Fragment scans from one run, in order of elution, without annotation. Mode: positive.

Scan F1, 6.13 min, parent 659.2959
157.9736 47, 257.0279 58, 291.9297 62, 311.1183 45, 318.8581 78, 353.3179 78
371.2126 63, 375.0942 34, 377.2783 92, 378.3253 63, 379.3369 53, 380.3582 91
381.3001 72, 390.0010 88, 391.2671 55, 394.8328 45, 396.3365 85, 431.8254 34
439.2450 69, 477.8519 59, 488.7995 74, 513.0568 42, 533.6785 59, 551.9500 38
554.0600 45, 569.1422 55, 584.2587 42, 607.3784 63, 611.3269 61, 615.9200 50
644.5925 45, 645.0624 100, 646.9789 39, 655.4116 47, 656.3185 41, 657.1955 47

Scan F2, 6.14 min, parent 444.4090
132.0932 25, 133.0829 32, 146.1094 35, 157.0946 29, 240.0923 31, 249.9421 14
268.9259 23, 284.2039 28, 285.0060 29, 291.9637 33, 323.2177 27, 338.3364 43
356.2108 24, 362.2289 23, 382.2914 6, 382.3608 100, 383.3763 65, 384.3697 50
386.6880 10, 405.1661 25, 423.1583 27, 426.3483 20, 439.9165 17, 441.3687 26

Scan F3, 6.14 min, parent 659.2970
106.0286 65, 133.0783 55, 151.1031 47, 171.1353 78, 193.0159 55, 203.1517 53
227.1871 53, 240.0923 61, 272.7404 66, 280.7464 64, 285.0329 49, 298.8023 63
305.1707 100, 305.2020 55, 331.1926 61, 352.3163 58, 373.1739 58, 378.3340 81
380.3549 57, 382.2992 47, 390.2485 55, 391.2946 47, 391.3222 49, 419.0959 51
419.8620 66, 433.1700 58, 436.8756 48, 477.1823 58, 487.0900 54, 523.0005 48
542.7757 54, 573.9175 69, 611.3367 52, 634.7403 48, 644.5874 66, 655.4116 64

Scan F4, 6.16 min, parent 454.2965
95.0773 24, 119.0777 34, 124.0071 28, 148.0325 25, 162.0279 26, 165.0710 27
173.0144 35, 173.0720 25, 187.0236 15, 215.0847 30, 215.8294 26, 228.0396 20
239.2299 17, 257.2417 28, 259.1278 20, 262.2630 30, 276.9722 25, 280.2989 28
282.2726 51, 283.2754 36, 291.1518 34, 291.2299 35, 299.3081 25, 310.9148 14
312.9211 18, 313.2676 100, 314.2760 70, 317.9351 15, 320.0209 30, 342.2689 25
392.2831 33, 397.1251 22, 397.1687 21, 408.8026 29, 437.2126 19, 452.2619 17

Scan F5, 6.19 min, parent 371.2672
95.0773 36, 129.0491 31, 150.8465 54, 156.9824 42, 158.9529 44, 180.9518 32
187.1026 42, 230.2442 38, 244.2068 52, 248.2372 47, 249.2067 36, 261.9442 31
264.2677 31, 265.2680 34, 266.9882 34, 267.1508 57, 268.1403 53, 310.9043 40
312.2212 40, 313.2943 43, 313.3331 42, 324.3253 100, 330.9537 43, 344.2963 39
347.2263 38, 351.1448 33, 354.3396 35, 359.2362 37, 362.2541 63, 362.8388 54
368.2936 53, 369.1570 40, 369.2908 87, 369.3607 57, 369.3902 64, 371.2624 50

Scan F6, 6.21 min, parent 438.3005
115.0681 23, 136.9156 18, 155.0057 22, 185.0535 18, 195.9599 23, 215.0439 10
224.2340 20, 266.2760 100, 267.2853 22, 282.9108 26, 284.2958 19, 285.2984 20
286.9407 4, 292.9811 18, 296.9619 17, 319.1851 25, 339.2098 20, 365.2569 12
374.8901 18, 376.3013 12, 401.1715 23, 401.7535 24, 405.2984 24, 405.9716 14
419.1753 17, 419.2468 22, 420.1802 16, 429.7031 10

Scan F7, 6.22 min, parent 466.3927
127.0274 34, 172.9464 28, 228.0427 42, 243.0672 43, 248.0711 41, 251.1200 35
257.0567 38, 262.9821 23, 288.0201 45, 292.2972 75, 292.7632 20, 292.8926 16
293.3087 38, 307.2283 36, 308.8940 37, 310.3222 55, 327.2975 33, 332.8966 27
338.1663 34, 341.2318 41, 345.1866 41, 361.9791 37, 363.1573 25, 390.2643 39
397.0340 33, 409.1124 16, 415.3006 31, 422.6634 32, 423.1748 32, 446.3025 24
463.2990 71, 464.3107 100, 464.4221 34

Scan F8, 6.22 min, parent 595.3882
104.1025 27, 133.0806 18, 157.0772 14, 190.9787 20, 212.0898 10, 269.2067 6
283.0112 22, 319.2029 17, 339.1108 15, 357.0600 15, 381.3430 16, 409.3056 18
415.2236 19, 416.9240 10, 428.1826 2, 433.2406 17, 433.4435 9, 460.6610 19
467.0799 23, 468.9608 8, 478.8310 17, 479.2665 21, 481.2110 16, 507.2825 22
577.1154 18, 592.3028 23, 593.3588 11, 595.3817 100

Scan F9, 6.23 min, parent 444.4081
85.0876 9, 124.9928 7, 132.0945 6, 145.0939 5, 147.1164 6, 198.0822 7
228.2229 5, 237.9515 6, 253.7214 6, 254.9080 6, 264.1416 6, 278.9791 6
294.3008 5, 314.1682 6, 320.3235 8, 331.2163 7, 338.3347 12, 339.3451 5
353.3254 6, 356.3502 8, 356.9509 6, 358.3657 8, 359.0251 6, 359.2437 6
373.4200 8, 379.1239 5, 379.8719 5, 382.3641 99, 382.7662 6, 383.3697 32
384.3658 6, 387.1655 6, 393.1624 7, 438.0700 6, 442.3695 7, 444.4031 100

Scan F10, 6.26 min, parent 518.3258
104.1020 27, 129.1010 14, 131.1664 12, 146.9754 15, 161.9620 11, 164.9840 13
175.9763 16, 184.0656 14, 210.1269 16, 222.0139 14, 243.1445 13, 266.1305 12
266.9003 12, 268.1499 17, 313.2763 11, 314.2704 13, 368.1713 15, 373.4313 13
404.2415 12, 409.2731 16, 415.2030 16, 424.4729 12, 431.2631 10, 444.0363 14
453.9514 14, 459.2440 100, 460.2448 10, 461.2545 11, 476.2352 11, 481.1714 12
482.9580 14, 485.8085 16, 503.3064 11, 516.0803 13, 516.2792 17, 518.3245 12

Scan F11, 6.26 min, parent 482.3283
63.9478 15, 97.0919 12, 104.0987 11, 111.1075 11, 124.9330 15, 124.9914 16
153.1201 13, 155.0019 16, 159.0030 19, 162.9332 15, 163.1059 11, 164.9176 18
173.0170 15, 177.1077 11, 181.0293 15, 196.1687 13, 196.8185 13, 211.9941 14
247.2068 15, 273.8124 12, 310.3065 25, 312.1367 10, 332.3013 12, 339.2802 32
339.3103 16, 340.2804 13, 341.3025 100, 342.3039 13, 372.8011 10, 404.7937 15
413.2594 13, 421.2026 17, 441.2360 11, 445.2780 10, 480.2438 11, 480.3469 13

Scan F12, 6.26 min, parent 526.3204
88.0121 46, 109.0927 44, 121.0581 39, 129.1032 43, 154.9994 30, 184.0667 100
185.0697 36, 215.0846 18, 216.9765 39, 226.9442 44, 242.0383 38, 248.1179 35
266.9101 40, 273.0821 45, 276.8198 43, 291.2162 39, 321.1999 32, 331.0296 50
334.1754 51, 339.2801 34, 340.2987 43, 341.3031 68, 342.2989 58, 342.3939 51
343.1085 55, 354.2954 40, 357.1408 70, 366.3869 43, 380.2285 34, 385.1597 36
408.7299 45, 428.7754 20, 435.3216 34, 452.2109 22, 454.1464 40, 524.2751 21

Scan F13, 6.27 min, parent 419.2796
119.0856 100, 135.9998 88, 137.8927 59, 149.0363 28, 164.9150 91, 175.0090 97
212.1940 89, 217.0733 59, 220.9243 64, 228.9586 98, 239.0852 64, 267.1051 77
267.1637 69, 280.1699 52, 303.1304 56, 307.2560 80, 344.1227 66, 356.3458 53
358.1998 59, 383.1592 83, 398.1604 64, 398.8157 78, 417.3544 64, 417.7691 97

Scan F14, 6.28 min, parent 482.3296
95.0812 28, 97.0919 24, 104.0982 24, 115.0659 23, 123.1091 26, 124.9949 27
155.0019 20, 156.0738 17, 165.1016 25, 184.0705 24, 216.9765 20, 229.0742 36
265.2527 18, 268.2672 25, 270.2717 25, 272.8454 21, 278.8759 25, 285.0530 26
285.2714 23, 286.7990 34, 288.0335 24, 305.0316 20, 309.2295 22, 310.3069 32
327.9635 25, 339.2853 53, 340.2908 21, 341.3039 100, 342.2969 48, 343.3001 30
367.1870 31, 369.9638 27, 380.9000 18, 403.7856 22, 421.2041 22, 425.1413 19

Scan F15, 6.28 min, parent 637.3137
177.1092 38, 192.8943 28, 219.1271 21, 239.0483 17, 253.1543 25, 295.1371 19
327.1101 19, 337.0277 24, 339.2059 24, 367.1527 22, 367.3281 25, 371.2891 18
378.3183 19, 379.2222 18, 393.0785 26, 394.0802 18, 395.7266 17, 410.8564 23
421.0449 18, 476.8215 23, 491.1114 19, 494.2246 20, 499.0307 23, 508.7171 20
525.1777 21, 526.1699 20, 536.6422 18, 571.0374 17, 581.2409 100, 582.2390 26
583.2444 20, 584.2007 18, 590.1932 17, 597.8010 22, 620.1883 21, 634.2139 20

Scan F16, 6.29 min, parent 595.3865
120.0728 48, 136.0764 52, 147.0947 57, 154.8360 88, 176.9806 65, 184.0669 90
265.0962 55, 298.3003 58, 303.1131 100, 303.9866 46, 319.2240 72, 324.8973 55
328.9190 64, 335.0670 17, 347.2113 75, 404.8577 88, 434.4213 83, 437.1916 42
453.8455 62, 465.2711 46, 467.2172 90, 482.8924 68, 490.7939 74, 490.8821 41
503.0699 72, 504.1950 70, 523.2916 16, 526.1946 61, 544.9887 41, 553.7086 20
554.2845 58, 555.1093 45, 569.3556 58, 585.4468 35, 593.3100 52, 593.3644 72

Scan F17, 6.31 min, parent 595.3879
104.0973 37, 132.9842 61, 164.9764 35, 221.1433 73, 257.9409 90, 279.1119 84
285.1169 84, 295.0791 89, 309.1212 84, 333.2305 19, 344.2372 47, 356.1957 68
367.1452 68, 384.9412 76, 395.0898 45, 419.0104 66, 425.2481 63, 434.0193 79
441.1275 94, 445.7779 73, 486.4798 86, 494.2601 90, 500.2315 53, 521.3683 39
523.8790 35, 525.2734 68, 535.1041 55, 535.3527 100, 593.4022 97

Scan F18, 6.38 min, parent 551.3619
103.0443 63, 113.1552 70, 122.0495 59, 133.0530 74, 159.0080 48, 173.0745 100
184.0695 57, 232.9296 55, 243.1073 50, 272.1426 57, 291.1890 56, 294.2252 51
294.9320 46, 332.2143 44, 338.2063 54, 344.1300 56, 353.1382 54, 363.2859 50
366.3107 59, 371.2699 54, 397.2200 50, 399.2170 49, 442.4864 74, 443.2478 50
447.1818 46, 461.3100 57, 467.9573 71, 480.2728 59, 489.2657 51, 491.0760 66
493.0355 45, 496.8153 62, 512.7592 68, 523.2551 52, 530.8049 52, 549.3144 83

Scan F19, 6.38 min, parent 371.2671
115.0787 38, 148.0348 37, 162.9383 35, 183.0614 39, 199.0634 42, 217.9888 50
227.1151 41, 251.1608 43, 257.1586 43, 258.0380 39, 261.0175 31, 264.2610 30
266.2701 35, 268.2574 37, 280.7462 43, 283.2553 32, 286.8967 50, 287.1630 42
307.1479 29, 308.3205 33, 319.1884 30, 324.3239 85, 330.2409 31, 335.1253 31
351.1334 39, 354.9088 36, 362.2653 100, 362.7514 36, 363.2594 46, 369.0460 36
369.1559 41, 369.3212 32, 369.3793 65, 369.4237 37

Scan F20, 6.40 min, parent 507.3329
104.1013 14, 149.0921 10, 182.9671 10, 184.0657 14, 215.1049 10, 220.9243 10
246.1006 10, 251.1229 8, 265.1155 9, 270.2749 10, 282.9105 12, 283.2586 13
288.1549 18, 293.0183 10, 336.1458 13, 341.3065 19, 343.2963 11, 360.2094 9
363.2896 14, 381.1907 9, 402.9064 7, 405.3982 13, 406.3040 8, 408.3116 15
413.4494 19, 446.8536 10, 461.2621 33, 461.2948 10, 462.2557 8, 480.1985 11
482.2804 11, 492.3420 11, 500.2490 9, 505.3033 24, 505.3794 8, 507.3260 100

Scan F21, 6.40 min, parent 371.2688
104.0993 24, 136.9155 32, 154.9273 30, 165.1578 28, 172.9410 25, 180.9516 31
220.9331 27, 260.0536 23, 261.1556 34, 262.0631 32, 264.2650 36, 266.1434 30
273.1247 29, 279.0519 25, 279.1616 25, 279.2082 38, 283.2578 51, 285.0125 22
286.0648 31, 286.8561 31, 287.0651 23, 289.0439 24, 310.2694 34, 324.3203 56
325.3279 22, 330.8630 21, 343.1046 29, 351.1519 28, 354.2606 21, 354.3367 22
362.2571 36, 362.2892 36, 362.7551 32, 369.1700 33, 369.3096 31, 369.3783 100

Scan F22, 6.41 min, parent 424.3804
189.9023 60, 213.9830 62, 214.9211 95, 215.9490 63, 224.8987 77, 255.0793 68
270.1408 80, 279.1683 62, 288.9221 65, 297.1776 60, 310.7356 49, 320.1950 82
321.1392 60, 338.1989 58, 342.2797 78, 345.2047 63, 347.2223 68, 351.1370 63
351.2824 69, 353.1456 80, 357.1497 74, 358.1432 51, 363.1683 65, 369.1032 45
372.8854 46, 376.9187 43, 387.1613 57, 393.2291 66, 405.0017 69, 405.1581 57
417.1714 100, 421.1877 60, 421.2775 45, 422.2336 80, 422.3521 75

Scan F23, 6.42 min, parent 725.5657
64.0895 69, 146.9788 81, 184.0709 63, 241.1074 65, 247.2005 48, 263.2497 82
268.9779 61, 313.1708 82, 324.9474 53, 337.2701 53, 339.3010 76, 340.2068 48
350.2670 49, 357.1461 61, 365.1273 55, 380.3331 61, 390.2697 64, 399.2328 48
416.1683 64, 429.2944 76, 430.7673 53, 440.1958 54, 454.0615 58, 469.9819 61
501.9948 69, 538.2794 54, 542.4983 65, 577.8033 55, 585.5333 76, 643.8901 66
666.4778 100, 666.5616 59, 666.6849 51, 667.4801 65, 669.4978 59, 685.0094 58

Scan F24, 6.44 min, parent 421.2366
98.0117 14, 112.0153 12, 123.9429 11, 146.9746 50, 154.0424 9, 158.9204 13
164.9790 9, 171.0495 12, 203.0374 12, 214.9243 9, 217.7775 10, 221.0507 51
224.9139 13, 232.9055 9, 239.0577 19, 245.2464 14, 261.1109 12, 261.1527 13
268.2772 10, 286.1022 12, 292.1304 11, 294.1299 11, 301.9886 12, 321.1413 33
322.1636 12, 340.2256 14, 356.2297 13, 370.6763 11, 383.1518 11, 388.1841 12
401.1636 16, 405.1303 13, 405.1744 12, 414.2917 13, 419.1761 21, 419.2765 100

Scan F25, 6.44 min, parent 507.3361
76.9836 71, 120.9553 79, 154.9352 67, 176.9861 71, 184.0739 85, 228.2230 85
246.9818 70, 258.0977 71, 264.2646 64, 267.0403 73, 269.0338 64, 274.9893 64
286.8902 79, 298.1391 70, 305.2056 65, 341.2318 71, 341.3164 89, 342.3003 82
342.8730 62, 362.8390 64, 365.3065 62, 367.3208 82, 381.1760 61, 401.2832 61
402.9428 67, 403.9858 71, 415.9984 99, 421.2293 76, 428.8664 65, 449.2504 61
461.2720 71, 462.2653 79, 463.2696 86, 504.2535 80, 505.2413 100, 505.3800 62

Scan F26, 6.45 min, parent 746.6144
73.1057 9, 180.9063 7, 184.0686 100, 185.0732 11, 191.1245 6, 256.0879 7
305.1639 6, 345.2458 7, 359.2552 6, 399.2094 14, 420.8861 5, 421.2343 14
422.2137 6, 439.1034 8, 463.0213 8, 463.8222 6, 477.8782 6, 490.7767 9
577.5109 7, 581.1469 7, 581.8281 9, 587.3455 8, 605.5560 6, 606.8590 6
610.5355 6, 655.2490 6, 659.2937 8, 664.7659 5, 670.9820 6, 671.8223 6
725.5576 6, 743.3934 5, 743.4693 6, 744.2181 7, 744.5221 7, 744.5615 8

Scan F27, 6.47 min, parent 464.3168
96.0870 38, 109.1033 26, 149.1239 30, 155.0058 53, 162.9106 34, 186.9884 26
193.0023 32, 198.2140 40, 236.2392 36, 243.0921 35, 249.2980 35, 257.7144 28
262.1086 26, 270.0039 36, 271.0118 35, 277.1447 29, 280.3434 26, 288.0170 26
292.2964 100, 292.8962 29, 293.3019 57, 294.3115 55, 295.3084 32, 298.2972 31
306.8624 32, 309.1320 27, 310.3115 26, 313.2030 43, 314.9730 31, 328.8797 28
333.9467 41, 337.1575 38, 357.1542 30, 359.1497 26, 390.3393 37, 392.3189 42

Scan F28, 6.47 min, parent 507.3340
111.0404 5, 120.9575 6, 164.1929 7, 184.0719 20, 195.0003 5, 200.0530 6
201.2028 5, 208.9464 6, 219.1804 5, 261.0885 8, 272.9049 6, 310.9045 5
314.9624 6, 340.2881 5, 341.3018 10, 342.2324 6, 373.1396 6, 381.1762 6
386.4693 8, 417.8387 6, 421.2115 6, 424.4857 9, 438.9744 5, 443.2574 6
443.8943 5, 447.2287 6, 452.9903 6, 456.9198 8, 461.2531 19, 463.2998 6
468.5648 5, 469.8706 6, 503.9902 7, 505.3063 7, 505.3399 6, 507.3266 100

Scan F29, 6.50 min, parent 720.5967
98.1142 9, 133.0760 11, 184.0688 100, 185.0725 11, 191.0997 9, 255.1591 10
318.2971 10, 357.1577 10, 359.0289 10, 365.1373 19, 366.1320 8, 371.2587 8
380.3413 8, 399.1378 9, 399.6627 9, 401.1635 8, 414.3200 8, 415.1992 9
416.3189 10, 421.2260 8, 436.2356 9, 441.2906 8, 449.1449 11, 470.2369 11
472.2366 8, 479.9331 9, 485.3047 8, 491.1602 12, 516.1484 12, 527.2133 11
586.2177 9, 618.1788 8, 627.2641 13, 634.7656 12, 659.2885 10, 720.5898 8

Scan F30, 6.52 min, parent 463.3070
128.9949 33, 131.0822 32, 142.9308 31, 155.0031 35, 174.9775 25, 176.9093 22
187.1489 28, 196.1298 28, 199.0888 28, 256.1325 23, 267.1606 31, 283.9626 22
285.0465 26, 286.0013 32, 287.0224 31, 287.2745 28, 290.9856 31, 292.2924 74
293.3036 52, 294.3154 100, 295.3161 44, 300.8073 35, 310.3196 28, 312.3226 86
324.2309 23, 330.1508 24, 337.1590 40, 338.1627 24, 360.2589 29, 383.8063 26
385.9179 26, 412.0796 25, 417.7328 26, 419.6625 28, 447.1150 27, 461.2709 29

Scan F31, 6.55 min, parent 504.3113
44.9152 33, 74.9202 47, 104.1003 36, 111.0320 33, 124.9978 43, 135.0688 41
156.1660 32, 164.0062 33, 165.0864 37, 172.9622 31, 184.0671 80, 200.1947 35
211.1377 38, 213.0065 27, 223.0589 29, 228.1630 26, 265.2617 32, 291.2301 31
297.6996 37, 297.8438 33, 313.2980 43, 339.3932 32, 341.2393 26, 341.3126 34
353.9916 30, 363.1916 35, 372.0835 35, 372.1641 41, 384.1105 44, 407.2074 28
414.1582 46, 443.2581 34, 448.3359 29, 461.2599 100, 475.1639 29, 502.3587 33

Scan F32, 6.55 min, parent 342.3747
60.9884 22, 78.0135 23, 105.0277 26, 109.0949 21, 156.0118 11, 156.1734 23
167.0812 13, 172.9386 26, 174.1797 45, 175.1987 17, 178.9981 32, 213.2331 21
214.9243 26, 220.8743 24, 226.2496 25, 228.2231 20, 229.0714 20, 229.0925 17
230.2426 40, 231.2537 25, 237.0992 12, 238.9747 21, 246.9819 18, 263.0790 20
264.2642 26, 265.9069 17, 267.1314 20, 299.1087 21, 328.1476 26, 342.3702 100

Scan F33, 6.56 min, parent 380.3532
98.0826 72, 120.0118 61, 120.0445 70, 121.0033 72, 128.9428 67, 148.1141 57
148.1801 9, 174.1704 24, 175.1643 18, 175.9473 81, 192.7755 90, 198.0430 43
203.0297 51, 203.8953 30, 215.8585 81, 225.0331 61, 233.0633 69, 235.9454 76
241.1477 54, 264.2647 48, 294.2116 57, 295.2089 49, 298.2419 85, 302.9122 60
305.2679 61, 308.0587 25, 315.0963 54, 331.1962 55, 331.2287 12, 331.9751 94
337.2046 100, 338.3307 67, 341.2279 54, 352.3051 60, 362.2515 55

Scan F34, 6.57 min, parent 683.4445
121.0603 75, 123.1290 74, 144.0700 64, 160.0786 53, 165.0811 60, 197.0782 49
249.1061 70, 249.1407 67, 270.2881 47, 288.9222 49, 289.1590 69, 305.2054 64
320.2628 96, 322.2741 56, 327.2289 48, 366.2118 63, 369.1837 52, 380.3436 67
399.2211 59, 400.2112 64, 405.1020 100, 419.1814 75, 462.8454 63, 500.7789 56
507.3091 73, 512.2818 81, 516.6003 66, 534.9246 55, 537.7812 48, 539.1801 60
543.1094 66, 545.3232 53, 577.9949 60, 594.1342 53, 651.0740 62, 681.3489 63

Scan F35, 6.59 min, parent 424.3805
111.8784 32, 116.0476 74, 140.1441 23, 157.0198 65, 184.0697 78, 223.0825 59
235.0815 69, 237.7980 42, 244.1136 58, 248.7641 69, 258.8845 74, 259.0381 70
261.2748 38, 262.8594 65, 264.2903 47, 265.2162 19, 270.1574 51, 273.9739 45
288.9528 61, 311.9049 100, 339.1548 58, 339.2024 19, 357.1440 59, 387.4553 73
388.1448 39, 403.1264 85, 405.1662 77, 422.3648 50

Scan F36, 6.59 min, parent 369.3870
95.0851 13, 104.0973 11, 113.0558 14, 123.1048 9, 130.0069 15, 133.0209 17
134.0809 12, 136.9109 7, 138.9063 11, 145.0987 8, 154.9270 20, 165.0863 15
171.1327 9, 197.7939 12, 199.9684 10, 207.0524 9, 211.0335 15, 228.9990 10
230.8876 9, 239.1438 15, 240.0214 9, 255.1241 8, 256.2853 9, 264.2612 10
284.1905 9, 293.1616 13, 313.2028 7, 324.3220 100, 325.2455 8, 325.3273 16
325.8183 10, 327.3406 8, 339.2281 10, 341.2391 9, 345.2346 11, 358.2339 7

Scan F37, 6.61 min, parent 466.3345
107.9633 12, 121.0954 10, 136.9227 12, 155.0132 12, 199.0889 12, 206.1204 10
208.0042 11, 215.0936 10, 225.1169 10, 228.9661 10, 256.8400 11, 264.0642 14
267.2551 14, 281.2169 17, 292.2986 23, 293.2981 12, 294.3110 100, 295.3134 46
299.1397 12, 310.3260 11, 311.3011 12, 311.9965 11, 312.3225 26, 337.1575 11
379.1629 13, 392.2988 15, 417.3347 16, 418.9457 11, 426.4145 15, 426.7679 14
433.7338 13, 438.2536 14, 463.3025 24, 463.3707 22, 464.2981 60, 466.3297 14

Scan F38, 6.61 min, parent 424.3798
105.0659 100, 135.1198 68, 147.1093 74, 179.0754 63, 180.0778 85, 181.9409 83
226.7827 62, 269.7131 22, 272.8951 51, 278.9793 78, 303.0789 49, 303.2659 78
304.8896 72, 316.0191 20, 351.1264 77, 359.2365 71, 383.1559 75, 386.8762 45
401.3990 66, 405.1559 69, 410.1838 69, 415.1712 68, 421.1843 66, 421.9032 20
422.2629 51

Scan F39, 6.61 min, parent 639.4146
133.0784 17, 241.1202 24, 262.9242 15, 264.7144 16, 264.9799 23, 272.1069 14
288.1892 20, 313.1879 17, 314.1721 16, 337.0234 34, 384.0521 23, 391.3096 27
393.0808 54, 394.0897 15, 399.2296 15, 401.0204 13, 408.0068 21, 410.8248 13
413.8588 14, 435.1728 15, 496.2087 25, 498.0851 13, 525.1848 52, 528.2054 18
558.3444 13, 581.2372 100, 582.2429 54, 583.2546 17, 601.0996 16, 612.3708 16
614.7067 25, 617.9319 16, 625.8851 17, 637.3034 16, 637.3601 18, 637.4732 13

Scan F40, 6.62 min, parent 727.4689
117.0831 17, 146.9742 12, 161.1125 15, 177.1053 13, 184.0968 16, 187.0265 16
207.1614 14, 234.1887 16, 285.0668 12, 307.2843 12, 308.3035 12, 337.2760 14
339.2894 20, 340.2869 12, 341.1475 13, 352.2159 14, 366.1818 12, 399.2137 13
451.1333 11, 456.3077 12, 506.6736 15, 542.4954 21, 544.4926 12, 568.5117 11
576.0601 11, 585.5439 17, 590.5469 13, 608.9244 14, 616.7258 14, 659.2836 16
666.4834 36, 667.4923 13, 696.0731 14, 712.2701 15, 725.5442 30, 727.4620 100

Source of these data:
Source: Homo sapiens
Mass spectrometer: maXis
Clinical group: cystic fibrosis
Material: sputum
Extract: ethyl acetate then methanol
Project: Old Sputum Longitudinal
Tags: CF sputum
